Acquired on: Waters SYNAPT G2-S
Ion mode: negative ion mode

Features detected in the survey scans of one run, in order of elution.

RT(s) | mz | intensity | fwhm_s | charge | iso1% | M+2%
477 | 405.064 | 3.6e2 | 20 | - | - | -
477 | 157.013 | 1.9e2 | 20 | - | - | -
482 | 501.134 | 1.8e3 | 28 | - | - | -
482 | 304.159 | 9.3e2 | 25 | - | - | -
482 | 599.320 | 8.9e2 | 60 | - | - | -
482 | 279.196 | 6.8e2 | 28 | - | - | -
482 | 815.378 | 5.9e2 | 53 | - | - | -
482 | 807.379 | 4.5e2 | 65 | - | - | -
482 | 814.370 | 3.9e2 | 105 | - | - | -
482 | 305.161 | 3.8e2 | 21 | - | - | -
482 | 239.129 | 3.7e2 | 28 | - | - | -
482 | 102.933 | 2.1e2 | 32 | - | - | -
486 | 387.094 | 1.8e3 | 20 | - | - | -
486 | 391.176 | 1.1e3 | 17 | - | - | -
486 | 493.038 | 8.3e2 | 25 | - | - | -
486 | 178.985 | 4.1e2 | 57 | - | - | -
486 | 507.203 | 3.4e2 | 37 | - | - | -
486 | 378.161 | 2.8e2 | 20 | - | - | -
486 | 394.993 | 2.3e2 | 53 | - | - | -
486 | 118.933 | 2.2e2 | 20 | - | - | -
490 | 183.012 | 2.2e3 | 24 | - | - | -
490 | 485.221 | 1.6e3 | 20 | 1 | 41 | -
490 | 365.141 | 1.5e3 | 28 | 1 | 17 | -
490 | 437.267 | 9.6e2 | 102 | - | - | -
490 | 341.152 | 8.3e2 | 17 | - | - | -
490 | 435.252 | 4.2e2 | 118 | - | - | -
490 | 371.130 | 4.1e2 | 37 | - | - | -
490 | 467.187 | 2.7e2 | 45 | - | - | -
490 | 835.350 | 2.3e2 | 25 | - | - | -
494 | 480.129 | 2.1e3 | 20 | - | - | -
494 | 390.141 | 1.9e3 | 17 | - | - | -
494 | 484.071 | 1.8e3 | 20 | 1 | 33 | -
494 | 464.103 | 1.8e3 | 15 | 1 | 22 | -
494 | 548.115 | 1.6e3 | 15 | - | - | -
494 | 444.079 | 1.5e3 | 15 | 1 | 37 | -
494 | 486.084 | 1.2e3 | 17 | - | - | -
494 | 271.064 | 1.0e3 | 44 | - | - | -
494 | 554.074 | 9.3e2 | 25 | - | - | -
494 | 597.306 | 8.3e2 | 45 | - | - | -
494 | 552.055 | 4.6e2 | 77 | - | - | -
